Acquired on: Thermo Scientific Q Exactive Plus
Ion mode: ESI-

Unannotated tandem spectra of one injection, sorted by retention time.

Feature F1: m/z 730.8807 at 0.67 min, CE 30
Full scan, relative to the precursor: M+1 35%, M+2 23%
strong (>30%): 158.979 272.959
medium (5-30%): 274.957 502.919 130.984 273.961 174.956 160.976 159.980 616.901 501.922 500.920 386.941 388.941 288.936
weak (<5%): 132.981 387.942 272.988 304.915 651.421 131.985 605.575 216.970 665.769 555.266 359.923 304.308 146.961

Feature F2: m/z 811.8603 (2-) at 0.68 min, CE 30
strong (>30%): 158.979 272.959 288.937 174.956 130.984 304.915
medium (5-30%): 273.961 274.957 402.917 159.980 289.938 418.894 160.976 290.935 532.877 516.897 404.914 403.919 146.961 386.940 434.873 518.898 388.937 517.901 534.875 132.980 1121.781 1120.779

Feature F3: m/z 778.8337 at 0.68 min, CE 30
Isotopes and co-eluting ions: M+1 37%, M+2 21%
strong (>30%): 174.956 304.914
medium (5-30%): 288.937 158.979 146.961 290.934 130.984 418.894 534.874 434.872 664.833 272.959 289.938 160.976 548.854
weak (<5%): 420.892 159.979 532.874 274.957 175.959 132.981 778.831 305.918 273.960 404.919 662.840 550.849 419.896

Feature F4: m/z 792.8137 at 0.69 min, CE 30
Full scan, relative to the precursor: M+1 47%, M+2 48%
strong (>30%): 174.956 304.914
medium (5-30%): 678.808 548.852 288.936 158.979 146.961 434.872 68.092 130.984 418.897 792.811 272.960 564.833 532.874
weak (<5%): 305.919 274.957 273.962 159.980 772.668 323.050 634.360 722.356 507.753 517.864 559.913 102.989

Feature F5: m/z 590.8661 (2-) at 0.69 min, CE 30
strong (>30%): 158.979 174.956 130.984 160.976
medium (5-30%): 159.980 272.959 274.958 304.914 288.937 430.917 246.963 544.893 146.961 544.994 132.981 218.968 428.917 244.965 273.961 418.896 289.939 97.437 245.966 216.970 131.985 434.872 772.628 529.837

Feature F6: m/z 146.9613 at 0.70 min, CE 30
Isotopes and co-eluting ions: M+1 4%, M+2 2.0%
strong (>30%): 118.966
medium (5-30%): 90.971 146.961
weak (<5%): 84.032 51.016 105.001

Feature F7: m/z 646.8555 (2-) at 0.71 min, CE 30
strong (>30%): 174.956 288.936 158.977 532.878 304.916 402.919
medium (5-30%): 146.961 418.894 97.443 96.960 405.013 145.098 272.960 158.966 772.509 130.984 97.437 185.815 402.536 154.063 409.661 268.206 129.520 314.856

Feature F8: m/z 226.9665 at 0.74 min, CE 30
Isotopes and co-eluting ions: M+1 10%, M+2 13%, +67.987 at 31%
strong (>30%): 158.979 130.984
medium (5-30%): 102.989 159.980 131.985
weak (<5%): 114.989 112.052 86.994

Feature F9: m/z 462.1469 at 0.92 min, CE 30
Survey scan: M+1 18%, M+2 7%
strong (>30%): 61.988

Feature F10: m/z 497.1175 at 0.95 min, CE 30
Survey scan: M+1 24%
strong (>30%): 96.960
weak (<5%): 128.035 78.959 115.004 174.041 173.094 63.935 119.018 61.988 79.958 436.411

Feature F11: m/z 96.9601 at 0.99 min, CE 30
strong (>30%): 96.960
weak (<5%): 78.959 79.957

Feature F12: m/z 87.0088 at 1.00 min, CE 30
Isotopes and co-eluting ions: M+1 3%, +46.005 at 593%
strong (>30%): 87.009
medium (5-30%): 72.993
weak (<5%): 57.194

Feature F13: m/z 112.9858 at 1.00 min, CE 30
strong (>30%): 68.811 97.439 83.622 68.447

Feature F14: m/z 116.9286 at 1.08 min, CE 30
strong (>30%): 59.180 71.326

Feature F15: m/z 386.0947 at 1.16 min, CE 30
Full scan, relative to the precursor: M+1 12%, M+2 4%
strong (>30%): 61.988
weak (<5%): 70.321 113.024 215.688 64.786 52.426 76.550 238.522 50.626 104.252 55.604 58.456

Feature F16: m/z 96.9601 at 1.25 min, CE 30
strong (>30%): 96.960
medium (5-30%): 78.959
weak (<5%): 79.957

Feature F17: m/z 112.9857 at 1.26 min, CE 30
strong (>30%): 98.377 78.489 52.514 87.737 52.454

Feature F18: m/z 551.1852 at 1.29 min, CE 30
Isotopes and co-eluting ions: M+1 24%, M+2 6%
strong (>30%): 151.026
weak (<5%): 108.020 152.031 161.046

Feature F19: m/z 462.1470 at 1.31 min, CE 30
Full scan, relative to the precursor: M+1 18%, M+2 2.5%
strong (>30%): 61.988

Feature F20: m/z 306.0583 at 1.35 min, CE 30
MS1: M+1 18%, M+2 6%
strong (>30%): 61.988
medium (5-30%): 67.937
weak (<5%): 79.957 81.876

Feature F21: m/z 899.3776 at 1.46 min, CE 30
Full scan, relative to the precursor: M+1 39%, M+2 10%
strong (>30%): 117.019 73.029
weak (<5%): 161.046 118.023 99.009 661.257 399.151 101.024 564.550 544.607 528.711 391.235 116.929 83.014 206.054 177.054

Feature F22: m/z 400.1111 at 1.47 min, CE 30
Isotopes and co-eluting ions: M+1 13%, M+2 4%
strong (>30%): 117.019
medium (5-30%): 73.030
weak (<5%): 173.094 101.024 71.014 99.009 70.004 161.046 150.042 162.049 118.022

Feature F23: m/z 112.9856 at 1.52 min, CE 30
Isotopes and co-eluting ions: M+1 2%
strong (>30%): 68.730 68.727 97.437 95.651 52.848 108.726 97.442 56.540 85.084 56.818

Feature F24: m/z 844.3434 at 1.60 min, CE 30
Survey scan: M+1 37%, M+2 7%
strong (>30%): 61.988
medium (5-30%): 844.344
weak (<5%): 772.559 412.975 720.908 99.857 89.075 263.876

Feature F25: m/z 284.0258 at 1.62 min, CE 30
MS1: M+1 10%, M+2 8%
strong (>30%): 256.031 142.947
medium (5-30%): 98.957 228.036 114.952 61.988 284.025 238.021 210.026
weak (<5%): 169.062 257.033 131.177 144.018 159.863

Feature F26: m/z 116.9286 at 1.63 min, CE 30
strong (>30%): 70.621 68.263 83.031 52.003 51.983

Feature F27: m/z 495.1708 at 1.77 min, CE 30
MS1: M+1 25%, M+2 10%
strong (>30%): 61.988
weak (<5%): 153.836 253.012 403.870

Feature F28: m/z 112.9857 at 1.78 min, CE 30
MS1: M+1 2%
strong (>30%): 70.084 105.740 111.156 99.602

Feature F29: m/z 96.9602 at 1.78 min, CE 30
strong (>30%): 96.960 78.959
weak (<5%): 79.957 70.080 68.035

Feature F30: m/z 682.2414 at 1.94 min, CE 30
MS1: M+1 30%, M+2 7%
strong (>30%): 61.988
weak (<5%): 682.246
